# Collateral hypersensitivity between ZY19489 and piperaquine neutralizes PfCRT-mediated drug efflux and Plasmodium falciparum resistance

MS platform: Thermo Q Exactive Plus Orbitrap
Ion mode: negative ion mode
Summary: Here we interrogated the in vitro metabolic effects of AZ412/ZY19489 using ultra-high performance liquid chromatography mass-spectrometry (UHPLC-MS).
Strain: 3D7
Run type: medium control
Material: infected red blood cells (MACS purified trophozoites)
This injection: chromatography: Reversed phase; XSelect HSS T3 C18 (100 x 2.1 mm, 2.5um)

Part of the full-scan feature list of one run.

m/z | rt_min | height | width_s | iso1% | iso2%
317.158 | 17.64 | 3.8e5 | 6 | 12 | 24
294.133 | 17.64 | 2.0e5 | 6 | 14 | -
338.199 | 17.64 | 1.7e5 | 8 | 20 | -
425.267 | 17.64 | 1.6e5 | 5 | 22 | -
441.298 | 17.64 | 7.5e4 | 6 | 24 | -
410.076 | 17.65 | 9.8e4 | 6 | 14 | -
269.188 | 17.65 | 5.8e4 | 13 | - | -
439.283 | 17.66 | 1.1e5 | 5 | 23 | -
422.304 | 17.66 | 1.0e5 | 5 | 22 | -
277.169 | 17.66 | 7.9e4 | 8 | - | -
457.403 | 17.68 | 7.8e4 | 10 | 34 | -
343.261 | 17.70 | 1.3e5 | 8 | - | -
266.213 | 17.72 | 1.1e5 | 7 | 17 | -
296.187 | 17.73 | 4.6e5 | 7 | 17 | -
260.151 | 17.73 | 2.7e5 | 8 | 13 | -
332.165 | 17.73 | 1.1e5 | 7 | - | -
428.314 | 17.73 | 6.6e4 | 8 | 24 | -
276.161 | 17.73 | 5.8e4 | 8 | 18 | -
332.262 | 17.74 | 3.8e5 | 6 | 18 | -
356.209 | 17.74 | 2.3e5 | 8 | 18 | -
328.250 | 17.74 | 1.4e5 | 8 | 20 | -
366.233 | 17.74 | 1.0e5 | 6 | 16 | -
331.266 | 17.74 | 8.7e4 | 6 | - | -
352.248 | 17.74 | 8.5e4 | 6 | 21 | -
376.270 | 17.74 | 8.5e4 | 6 | - | -
260.187 | 17.75 | 8.0e4 | 18 | 16 | -
250.159 | 17.75 | 7.1e4 | 7 | 15 | 35
261.135 | 17.76 | 3.3e5 | 6 | 14 | -
314.198 | 17.76 | 2.3e5 | 8 | 18 | -
282.136 | 17.76 | 1.4e5 | 6 | 14 | -
368.151 | 17.78 | 8.0e4 | 6 | - | -
289.214 | 17.78 | 6.2e4 | 7 | - | -
282.245 | 17.79 | 2.7e5 | 6 | 17 | -
270.136 | 17.79 | 1.8e5 | 7 | 12 | -
367.155 | 17.79 | 6.0e4 | 6 | - | -
338.271 | 17.80 | 2.2e5 | 6 | 20 | -
370.222 | 17.80 | 7.7e4 | 5 | - | -
326.215 | 17.80 | 6.7e4 | 6 | - | -
302.162 | 17.81 | 6.6e4 | 17 | - | -
284.187 | 17.82 | 6.6e5 | 7 | 17 | -
256.120 | 17.82 | 1.4e5 | 5 | 13 | -
278.117 | 17.83 | 6.4e5 | 5 | 14 | 36
285.183 | 17.83 | 6.2e4 | 8 | - | -
276.054 | 17.83 | 6.2e4 | 4 | - | -
436.319 | 17.84 | 4.8e5 | 5 | 26 | -
424.092 | 17.84 | 4.3e5 | 7 | 14 | -
441.335 | 17.84 | 3.9e5 | 6 | 18 | -
330.178 | 17.84 | 3.7e5 | 8 | - | -
403.173 | 17.84 | 2.7e5 | 7 | 10 | 11
404.170 | 17.84 | 2.4e5 | 8 | 12 | -
346.186 | 17.84 | 2.3e5 | 7 | 15 | -
439.283 | 17.84 | 1.9e5 | 6 | 31 | -
386.256 | 17.84 | 1.6e5 | 6 | 26 | -
456.317 | 17.84 | 1.5e5 | 7 | - | -
566.455 | 17.84 | 1.3e5 | 6 | 33 | -
358.170 | 17.84 | 1.0e5 | 7 | - | -
523.340 | 17.84 | 9.6e4 | 6 | - | -
467.314 | 17.84 | 7.7e4 | 6 | - | -
402.175 | 17.84 | 7.3e4 | 8 | - | -
257.151 | 17.84 | 7.2e4 | 7 | - | -
415.193 | 17.84 | 6.9e4 | 7 | - | -
287.167 | 17.84 | 6.7e4 | 6 | - | -
467.277 | 17.84 | 6.6e4 | 5 | 31 | -
416.189 | 17.84 | 6.3e4 | 8 | - | -
491.350 | 17.84 | 6.2e4 | 3 | - | -
511.340 | 17.84 | 6.1e4 | 7 | - | -
495.309 | 17.84 | 6.0e4 | 7 | - | -
374.178 | 17.84 | 5.9e4 | 7 | - | -
322.134 | 17.85 | 7.0e5 | 7 | 14 | -
262.122 | 17.85 | 4.8e5 | 7 | 13 | 34
360.162 | 17.85 | 4.8e5 | 7 | 14 | -
359.166 | 17.85 | 3.5e5 | 7 | 10 | 19
288.163 | 17.85 | 3.3e5 | 5 | - | -
610.319 | 17.85 | 3.0e5 | 5 | - | -
385.272 | 17.85 | 2.2e5 | 6 | - | -
473.324 | 17.85 | 1.9e5 | 7 | 26 | -
439.319 | 17.85 | 1.7e5 | 7 | 25 | -
413.305 | 17.85 | 1.7e5 | 7 | - | -
324.123 | 17.85 | 1.3e5 | 7 | - | -
609.323 | 17.85 | 1.1e5 | 5 | - | -
459.309 | 17.85 | 1.1e5 | 6 | 25 | -
290.159 | 17.85 | 8.8e4 | 7 | - | -
509.324 | 17.85 | 8.0e4 | 5 | - | -
272.156 | 17.85 | 7.7e4 | 9 | - | -
466.330 | 17.85 | 7.5e4 | 5 | - | -
450.299 | 17.85 | 7.5e4 | 5 | - | -
483.308 | 17.85 | 7.0e4 | 7 | - | -
454.329 | 17.85 | 6.5e4 | 7 | - | -
410.142 | 17.85 | 6.1e4 | 7 | - | -
327.194 | 17.85 | 5.8e4 | 19 | - | -
567.308 | 17.86 | 1.0e5 | 5 | 28 | -
441.298 | 17.86 | 7.5e4 | 7 | - | -
413.313 | 17.86 | 7.3e4 | 7 | - | -
401.177 | 17.86 | 7.0e4 | 8 | - | -
494.324 | 17.86 | 6.5e4 | 5 | - | -
452.315 | 17.86 | 5.9e4 | 6 | - | -
611.315 | 17.87 | 2.7e5 | 5 | 26 | -
525.356 | 17.87 | 2.5e5 | 7 | 30 | -
284.104 | 17.87 | 2.4e5 | 8 | 15 | 31
636.498 | 17.87 | 5.8e4 | 6 | 37 | -
455.314 | 17.88 | 5.7e5 | 7 | - | -
471.309 | 17.88 | 1.7e5 | 7 | 28 | -
366.141 | 17.88 | 1.7e5 | 8 | 13 | -
527.408 | 17.88 | 1.4e5 | 5 | 33 | -
526.424 | 17.88 | 1.2e5 | 6 | 27 | -
400.235 | 17.88 | 1.1e5 | 8 | - | -
345.189 | 17.88 | 1.1e5 | 8 | - | -
522.356 | 17.88 | 8.9e4 | 6 | 27 | -
566.312 | 17.88 | 8.7e4 | 5 | - | -
552.440 | 17.88 | 7.0e4 | 5 | 37 | -
361.264 | 17.89 | 1.8e5 | 10 | 18 | 30
471.345 | 17.89 | 8.5e4 | 7 | - | -
253.156 | 17.90 | 6.3e5 | 5 | 12 | -
457.330 | 17.90 | 1.8e5 | 7 | 27 | -
386.312 | 17.90 | 8.0e4 | 13 | - | -
294.133 | 17.91 | 1.3e5 | 12 | - | -
437.304 | 17.91 | 9.9e4 | 7 | - | -
334.175 | 17.91 | 8.2e4 | 8 | - | -
442.207 | 17.91 | 7.5e4 | 5 | - | -
299.271 | 17.92 | 3.2e5 | 8 | 17 | -
406.280 | 17.92 | 1.6e5 | 8 | 18 | -
271.019 | 17.92 | 6.4e4 | 5 | - | -
296.260 | 17.93 | 1.0e5 | 7 | 21 | -
275.075 | 17.93 | 8.1e4 | 6 | - | -
405.284 | 17.93 | 8.0e4 | 7 | - | -
353.282 | 17.94 | 6.2e5 | 7 | 21 | 2
385.308 | 17.94 | 3.4e5 | 14 | - | -
507.345 | 17.94 | 2.5e5 | 8 | 31 | -
423.288 | 17.94 | 1.3e5 | 9 | 21 | -
335.248 | 17.94 | 9.9e4 | 11 | - | -
359.293 | 17.95 | 5.9e5 | 9 | 21 | -
321.154 | 17.95 | 8.2e4 | 6 | - | -
398.033 | 17.96 | 1.5e5 | 5 | 10 | -
345.277 | 17.96 | 8.6e4 | 13 | - | -
465.298 | 17.96 | 6.3e4 | 9 | - | -
499.304 | 17.98 | 4.4e5 | 6 | 29 | 4
316.169 | 17.98 | 3.0e5 | 8 | 19 | 31
306.193 | 17.98 | 1.3e5 | 20 | 17 | -
284.151 | 17.98 | 9.2e4 | 23 | 17 | -
306.149 | 18.00 | 1.1e5 | 9 | 13 | -
318.157 | 18.00 | 8.1e4 | 5 | 15 | -
252.089 | 18.00 | 6.8e4 | 5 | - | -
264.161 | 18.01 | 2.8e5 | 7 | 16 | -
324.183 | 18.01 | 1.9e5 | 7 | 17 | -
298.167 | 18.01 | 1.7e5 | 15 | 16 | -
310.240 | 18.01 | 7.9e4 | 7 | 18 | -
282.172 | 18.02 | 4.1e5 | 20 | 16 | -
359.256 | 18.02 | 2.1e5 | 23 | 20 | -
277.170 | 18.02 | 1.1e5 | 8 | 13 | 34
290.154 | 18.02 | 7.6e4 | 7 | - | -
290.117 | 18.04 | 6.5e4 | 8 | - | -
318.185 | 18.05 | 3.7e5 | 6 | 19 | 33
509.361 | 18.05 | 8.9e4 | 7 | 30 | -
342.230 | 18.06 | 5.4e5 | 8 | 19 | -
293.140 | 18.06 | 1.1e5 | 7 | 17 | -
375.280 | 18.07 | 1.2e5 | 9 | 19 | 31
351.266 | 18.08 | 4.6e5 | 6 | 21 | -
282.245 | 18.08 | 1.4e5 | 7 | 18 | -
292.177 | 18.11 | 7.0e5 | 8 | 14 | -
268.133 | 18.11 | 7.5e4 | 8 | - | -
291.172 | 18.11 | 6.4e4 | 7 | - | -
319.216 | 18.12 | 1.8e5 | 10 | - | -
318.149 | 18.12 | 1.0e5 | 7 | 17 | 31
329.246 | 18.12 | 9.6e4 | 14 | - | -
328.287 | 18.12 | 8.1e4 | 8 | - | -
453.371 | 18.12 | 7.8e4 | 9 | - | -
406.280 | 18.13 | 5.2e5 | 6 | 19 | -
405.284 | 18.13 | 2.6e5 | 6 | 15 | 40
382.259 | 18.13 | 8.9e4 | 5 | - | -
351.034 | 18.15 | 3.6e5 | 5 | 23 | -
316.177 | 18.17 | 3.4e5 | 6 | 16 | -
404.228 | 18.17 | 1.7e5 | 5 | 19 | -
326.234 | 18.17 | 1.1e5 | 10 | 22 | -
321.154 | 18.17 | 1.0e5 | 5 | - | -
370.224 | 18.17 | 1.0e5 | 7 | 19 | -
319.138 | 18.17 | 9.2e4 | 5 | - | -
336.196 | 18.17 | 8.4e4 | 14 | - | -
360.240 | 18.17 | 7.4e4 | 17 | - | -
252.197 | 18.17 | 7.2e4 | 7 | - | -
567.476 | 18.17 | 6.5e4 | 5 | - | -
269.151 | 18.17 | 6.2e4 | 7 | - | -
348.165 | 18.18 | 5.3e5 | 6 | 14 | -
317.209 | 18.18 | 2.3e5 | 6 | 17 | -
301.214 | 18.18 | 2.0e5 | 8 | - | -
353.050 | 18.18 | 1.7e5 | 5 | 19 | -
254.177 | 18.18 | 1.3e5 | 11 | 17 | -
388.292 | 18.18 | 9.2e4 | 6 | - | -
403.231 | 18.18 | 9.1e4 | 4 | - | -
482.206 | 18.18 | 9.1e4 | 7 | 23 | -
517.423 | 18.18 | 9.0e4 | 5 | - | -
541.350 | 18.18 | 8.8e4 | 5 | 31 | -
541.423 | 18.18 | 8.4e4 | 5 | 25 | -
404.301 | 18.18 | 8.1e4 | 7 | - | -
360.293 | 18.18 | 7.2e4 | 6 | - | -
304.177 | 18.18 | 6.4e4 | 9 | - | -
569.527 | 18.18 | 7.0e5 | 5 | 37 | 8
366.263 | 18.18 | 6.0e5 | 8 | 21 | -
347.169 | 18.18 | 2.4e5 | 6 | 11 | 30
591.509 | 18.18 | 1.8e5 | 5 | 33 | -
443.386 | 18.18 | 1.7e5 | 6 | 29 | -
